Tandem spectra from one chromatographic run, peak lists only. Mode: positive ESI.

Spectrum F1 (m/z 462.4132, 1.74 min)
|| m/z (Th) || Abund ||
|| 83.0871 || 3 ||
|| 100.1132 || 33 ||
|| 195.1226 || 2 ||
|| 281.1799 || 2 ||
|| 281.1973 || 4 ||
|| 282.1888 || 5 ||
|| 341.0134 || 5 ||
|| 342.1255 || 5 ||
|| 343.1952 || 3 ||
|| 363.3144 || 2 ||
|| 389.1264 || 2 ||
|| 389.1460 || 2 ||
|| 402.2562 || 2 ||
|| 404.2863 || 2 ||
|| 427.3073 || 4 ||
|| 429.0810 || 2 ||
|| 434.1562 || 4 ||
|| 445.1076 || 2 ||
|| 445.1851 || 12 ||
|| 445.2104 || 4 ||
|| 445.2484 || 2 ||
|| 462.4170 || 100 ||

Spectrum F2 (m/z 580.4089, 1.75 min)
|| m/z (Th) || Abund ||
|| 104.1088 || 3 ||
|| 184.0737 || 13 ||
|| 504.3474 || 6 ||
|| 522.3556 || 100 ||
|| 580.4045 || 14 ||

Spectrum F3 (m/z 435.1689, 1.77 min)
|| m/z (Th) || Abund ||
|| 117.0123 || 2 ||
|| 135.0227 || 1 ||
|| 147.0224 || 1 ||
|| 183.0427 || 7 ||
|| 228.9956 || 12 ||
|| 229.0037 || 32 ||
|| 361.0982 || 7 ||
|| 379.1045 || 7 ||
|| 435.1655 || 100 ||

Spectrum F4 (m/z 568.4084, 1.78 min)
|| m/z (Th) || Abund ||
|| 184.0732 || 33 ||
|| 492.3470 || 4 ||
|| 510.3525 || 100 ||
|| 568.4053 || 20 ||

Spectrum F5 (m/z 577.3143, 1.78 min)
|| m/z (Th) || Abund ||
|| 100.1107 || 9 ||
|| 101.1085 || 11 ||
|| 104.1065 || 4 ||
|| 165.0274 || 3 ||
|| 183.0413 || 17 ||
|| 229.0087 || 21 ||
|| 271.0466 || 7 ||
|| 380.1220 || 4 ||
|| 435.1629 || 45 ||
|| 435.1910 || 18 ||
|| 436.1589 || 25 ||
|| 436.1825 || 33 ||
|| 460.1934 || 23 ||
|| 477.2080 || 71 ||
|| 478.2126 || 100 ||
|| 478.2406 || 38 ||
|| 577.3178 || 85 ||

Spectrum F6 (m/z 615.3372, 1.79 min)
|| m/z (Th) || Abund ||
|| 89.0604 || 20 ||
|| 133.0878 || 32 ||
|| 177.1119 || 19 ||
|| 239.1474 || 4 ||
|| 310.1954 || 5 ||
|| 328.2153 || 5 ||
|| 371.2178 || 10 ||
|| 415.2544 || 100 ||
|| 416.2342 || 5 ||
|| 416.2630 || 55 ||
|| 598.4565 || 43 ||

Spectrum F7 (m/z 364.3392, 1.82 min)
|| m/z (Th) || Abund ||
|| 84.0809 || 3 ||
|| 88.1154 || 3 ||
|| 89.0612 || 4 ||
|| 100.1137 || 6 ||
|| 133.0856 || 4 ||
|| 151.0972 || 16 ||
|| 156.1367 || 11 ||
|| 195.1193 || 6 ||
|| 196.1340 || 3 ||
|| 223.1463 || 5 ||
|| 262.0967 || 3 ||
|| 264.1366 || 5 ||
|| 265.1492 || 5 ||
|| 281.1520 || 3 ||
|| 281.2052 || 5 ||
|| 291.1124 || 6 ||
|| 304.2263 || 17 ||
|| 305.2007 || 7 ||
|| 329.2654 || 9 ||
|| 347.1748 || 15 ||
|| 347.2502 || 4 ||
|| 364.3428 || 100 ||

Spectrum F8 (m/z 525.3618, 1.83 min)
|| m/z (Th) || Abund ||
|| 59.0625 || 3 ||
|| 104.1093 || 3 ||
|| 105.1117 || 1 ||
|| 184.0727 || 7 ||
|| 185.0749 || 5 ||
|| 186.0768 || 6 ||
|| 187.0734 || 2 ||
|| 235.1469 || 4 ||
|| 236.1572 || 4 ||
|| 319.1933 || 2 ||
|| 331.1485 || 2 ||
|| 377.1757 || 2 ||
|| 377.2007 || 2 ||
|| 405.1778 || 2 ||
|| 447.1203 || 2 ||
|| 464.2130 || 3 ||
|| 465.1410 || 3 ||
|| 465.2059 || 3 ||
|| 480.2921 || 2 ||
|| 507.3543 || 10 ||
|| 518.3186 || 1 ||
|| 525.3632 || 100 ||

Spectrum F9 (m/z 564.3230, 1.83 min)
|| m/z (Th) || Abund ||
|| 83.0871 || 2 ||
|| 100.1132 || 19 ||
|| 119.0863 || 2 ||
|| 197.0712 || 2 ||
|| 216.1731 || 2 ||
|| 220.1224 || 9 ||
|| 223.1488 || 6 ||
|| 235.1481 || 52 ||
|| 237.1638 || 11 ||
|| 281.1120 || 3 ||
|| 299.1197 || 2 ||
|| 313.1372 || 7 ||
|| 331.1470 || 25 ||
|| 413.1958 || 2 ||
|| 435.1616 || 2 ||
|| 465.2189 || 17 ||
|| 547.2697 || 4 ||
|| 564.3254 || 100 ||

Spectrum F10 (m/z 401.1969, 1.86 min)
|| m/z (Th) || Abund ||
|| 296.9639 || 4 ||
|| 340.9686 || 13 ||
|| 341.1044 || 3 ||
|| 401.1949 || 100 ||

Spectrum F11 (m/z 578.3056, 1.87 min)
|| m/z (Th) || Abund ||
|| 88.0728 || 6 ||
|| 88.1135 || 35 ||
|| 147.0209 || 4 ||
|| 228.9974 || 4 ||
|| 229.0076 || 31 ||
|| 235.1483 || 5 ||
|| 379.1082 || 16 ||
|| 435.1690 || 100 ||
|| 449.1464 || 11 ||
|| 457.2018 || 64 ||
|| 459.2224 || 5 ||
|| 479.1862 || 6 ||
|| 491.2317 || 26 ||
|| 510.3492 || 4 ||
|| 518.2497 || 67 ||
|| 518.2887 || 4 ||
|| 520.3322 || 20 ||
|| 522.3358 || 15 ||
|| 533.2825 || 14 ||
|| 533.3021 || 14 ||
|| 548.3181 || 2 ||
|| 578.3134 || 38 ||

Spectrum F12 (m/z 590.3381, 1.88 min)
|| m/z (Th) || Abund ||
|| 100.1136 || 6 ||
|| 147.0191 || 2 ||
|| 165.0297 || 3 ||
|| 183.0417 || 7 ||
|| 229.0033 || 19 ||
|| 379.1050 || 5 ||
|| 435.1683 || 100 ||
|| 473.2722 || 2 ||
|| 491.2328 || 19 ||
|| 532.3310 || 6 ||
|| 590.3355 || 60 ||

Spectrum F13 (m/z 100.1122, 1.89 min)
|| m/z (Th) || Abund ||
|| 53.0416 || 4 ||
|| 55.0580 || 100 ||
|| 83.0881 || 72 ||
|| 100.1147 || 58 ||

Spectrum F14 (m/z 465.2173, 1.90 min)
|| m/z (Th) || Abund ||
|| 112.9961 || 5 ||
|| 119.0826 || 13 ||
|| 135.0825 || 3 ||
|| 147.0198 || 7 ||
|| 147.0275 || 5 ||
|| 195.0467 || 8 ||
|| 197.0690 || 19 ||
|| 213.0514 || 18 ||
|| 220.1191 || 38 ||
|| 223.1460 || 2 ||
|| 235.1447 || 100 ||
|| 237.1676 || 27 ||
|| 259.0165 || 40 ||
|| 299.1225 || 10 ||
|| 313.1309 || 24 ||
|| 331.1469 || 45 ||
|| 331.1673 || 3 ||
|| 404.9942 || 14 ||
|| 448.1152 || 9 ||
|| 465.2198 || 25 ||

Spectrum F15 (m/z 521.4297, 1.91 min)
|| m/z (Th) || Abund ||
|| 104.1093 || 5 ||
|| 184.0718 || 6 ||
|| 213.0534 || 12 ||
|| 259.0132 || 20 ||
|| 313.1216 || 11 ||
|| 314.1275 || 20 ||
|| 391.3355 || 5 ||
|| 401.1947 || 16 ||
|| 447.1824 || 6 ||
|| 447.1914 || 8 ||
|| 448.1971 || 30 ||
|| 461.1973 || 7 ||
|| 461.2151 || 6 ||
|| 465.1774 || 54 ||
|| 467.3837 || 5 ||
|| 485.4114 || 9 ||
|| 492.3493 || 16 ||
|| 503.3949 || 7 ||
|| 503.4177 || 11 ||
|| 504.2562 || 100 ||
|| 510.3503 || 9 ||
|| 510.3661 || 7 ||

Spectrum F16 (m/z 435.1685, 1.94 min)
|| m/z (Th) || Abund ||
|| 117.0149 || 8 ||
|| 147.0206 || 19 ||
|| 159.0157 || 15 ||
|| 165.0358 || 42 ||
|| 183.0407 || 68 ||
|| 229.0006 || 100 ||

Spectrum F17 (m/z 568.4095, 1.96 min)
|| m/z (Th) || Abund ||
|| 104.1083 || 3 ||
|| 184.0737 || 12 ||
|| 492.3454 || 8 ||
|| 510.3559 || 100 ||
|| 568.4100 || 12 ||

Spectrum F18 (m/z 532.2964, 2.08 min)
|| m/z (Th) || Abund ||
|| 91.0539 || 4 ||
|| 119.0858 || 100 ||
|| 120.0892 || 40 ||
|| 133.0649 || 16 ||
|| 133.1059 || 3 ||
|| 134.0679 || 7 ||
|| 235.1092 || 3 ||
|| 235.1479 || 3 ||
|| 236.1562 || 3 ||
|| 244.1029 || 3 ||
|| 263.1286 || 5 ||
|| 264.1265 || 5 ||
|| 307.1191 || 6 ||
|| 308.1229 || 5 ||
|| 327.2945 || 3 ||
|| 397.1912 || 3 ||
|| 398.2044 || 11 ||
|| 411.1812 || 4 ||
|| 412.1846 || 13 ||
|| 473.2649 || 12 ||
|| 487.2450 || 7 ||
|| 530.5575 || 3 ||

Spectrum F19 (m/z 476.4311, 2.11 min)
|| m/z (Th) || Abund ||
|| 55.0633 || 1 ||
|| 83.0876 || 3 ||
|| 98.9749 || 1 ||
|| 100.1133 || 27 ||
|| 159.0334 || 1 ||
|| 295.1944 || 23 ||
|| 296.1979 || 31 ||
|| 308.1129 || 2 ||
|| 355.2087 || 2 ||
|| 356.2222 || 13 ||
|| 377.3202 || 4 ||
|| 416.1504 || 2 ||
|| 416.2454 || 6 ||
|| 441.2831 || 1 ||
|| 459.2125 || 1 ||
|| 459.2700 || 2 ||
|| 476.4309 || 100 ||

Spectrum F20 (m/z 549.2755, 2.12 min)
|| m/z (Th) || Abund ||
|| 119.0861 || 29 ||
|| 120.0893 || 11 ||
|| 133.0656 || 5 ||
|| 263.1273 || 7 ||
|| 264.1309 || 6 ||
|| 307.1172 || 2 ||
|| 321.0293 || 2 ||
|| 377.0924 || 6 ||
|| 397.2006 || 4 ||
|| 398.2024 || 9 ||
|| 411.1806 || 2 ||
|| 412.1832 || 5 ||
|| 433.1520 || 3 ||
|| 489.2152 || 6 ||
|| 531.2739 || 3 ||
|| 532.2766 || 100 ||

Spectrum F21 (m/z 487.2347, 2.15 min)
|| m/z (Th) || Abund ||
|| 69.0695 || 1 ||
|| 133.0401 || 1 ||
|| 151.0525 || 6 ||
|| 197.0100 || 1 ||
|| 217.0964 || 14 ||
|| 225.0651 || 4 ||
|| 235.1082 || 28 ||
|| 281.0712 || 25 ||
|| 427.2605 || 3 ||
|| 430.0893 || 4 ||
|| 469.2258 || 6 ||
|| 487.2336 || 100 ||

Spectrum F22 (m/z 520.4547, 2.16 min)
|| m/z (Th) || Abund ||
|| 83.0887 || 1 ||
|| 100.1129 || 17 ||
|| 104.1113 || 1 ||
|| 125.0012 || 1 ||
|| 133.0615 || 2 ||
|| 133.0825 || 1 ||
|| 184.0725 || 8 ||
|| 296.2127 || 1 ||
|| 313.1166 || 1 ||
|| 389.3440 || 1 ||
|| 390.3374 || 1 ||
|| 399.3135 || 2 ||
|| 421.3587 || 6 ||
|| 447.1966 || 3 ||
|| 467.3733 || 1 ||
|| 485.4001 || 1 ||
|| 502.3244 || 2 ||
|| 503.2375 || 3 ||
|| 503.2616 || 7 ||
|| 503.3105 || 2 ||
|| 503.4111 || 3 ||
|| 520.4578 || 100 ||

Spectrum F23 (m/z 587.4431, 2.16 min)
|| m/z (Th) || Abund ||
|| 99.0926 || 6 ||
|| 100.1126 || 4 ||
|| 217.0967 || 4 ||
|| 218.1082 || 8 ||
|| 235.1062 || 17 ||
|| 236.1133 || 6 ||
|| 281.0808 || 5 ||
|| 282.0771 || 4 ||
|| 282.2502 || 3 ||
|| 429.2540 || 7 ||
|| 487.2404 || 26 ||
|| 488.2390 || 100 ||
|| 529.2511 || 5 ||
|| 552.4829 || 3 ||
|| 587.4505 || 12 ||

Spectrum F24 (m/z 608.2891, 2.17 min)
|| m/z (Th) || Abund ||
|| 100.1114 || 20 ||
|| 608.2905 || 100 ||

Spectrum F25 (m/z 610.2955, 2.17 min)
|| m/z (Th) || Abund ||
|| 100.1104 || 8 ||
|| 101.1178 || 13 ||
|| 266.9832 || 14 ||
|| 315.2581 || 10 ||
|| 355.0754 || 31 ||
|| 550.1647 || 7 ||
|| 557.4321 || 20 ||
|| 575.4720 || 33 ||
|| 593.1831 || 10 ||
|| 593.4806 || 47 ||
|| 610.2937 || 100 ||

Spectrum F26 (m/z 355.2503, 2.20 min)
|| m/z (Th) || Abund ||
|| 295.1937 || 100 ||

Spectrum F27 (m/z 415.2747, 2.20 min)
|| m/z (Th) || Abund ||
|| 119.0864 || 3 ||
|| 295.1952 || 100 ||
|| 313.2020 || 3 ||
|| 355.2160 || 17 ||
|| 355.2513 || 3 ||

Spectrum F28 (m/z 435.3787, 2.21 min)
|| m/z (Th) || Abund ||
|| 59.0612 || 73 ||
|| 59.0686 || 25 ||
|| 80.9456 || 17 ||
|| 117.0131 || 42 ||
|| 183.0397 || 26 ||
|| 250.1653 || 10 ||
|| 334.1783 || 23 ||
|| 337.1832 || 47 ||
|| 352.2034 || 93 ||
|| 377.1885 || 81 ||
|| 377.2149 || 75 ||
|| 379.0936 || 100 ||
|| 417.3408 || 26 ||

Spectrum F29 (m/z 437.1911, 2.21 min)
|| m/z (Th) || Abund ||
|| 256.9604 || 4 ||
|| 295.2045 || 7 ||
|| 377.2030 || 67 ||
|| 437.1904 || 100 ||

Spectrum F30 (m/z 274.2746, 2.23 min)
|| m/z (Th) || Abund ||
|| 89.0350 || 44 ||
|| 98.9770 || 21 ||
|| 100.1134 || 21 ||
|| 172.9857 || 27 ||
|| 173.1272 || 82 ||
|| 173.1389 || 41 ||
|| 257.1425 || 100 ||

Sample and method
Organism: Homo sapiens
Sample: treatment: rest; method: reversed-phase LC-MS, positive mode, QTOF; material: plasma; clinical group: healthy control
Study: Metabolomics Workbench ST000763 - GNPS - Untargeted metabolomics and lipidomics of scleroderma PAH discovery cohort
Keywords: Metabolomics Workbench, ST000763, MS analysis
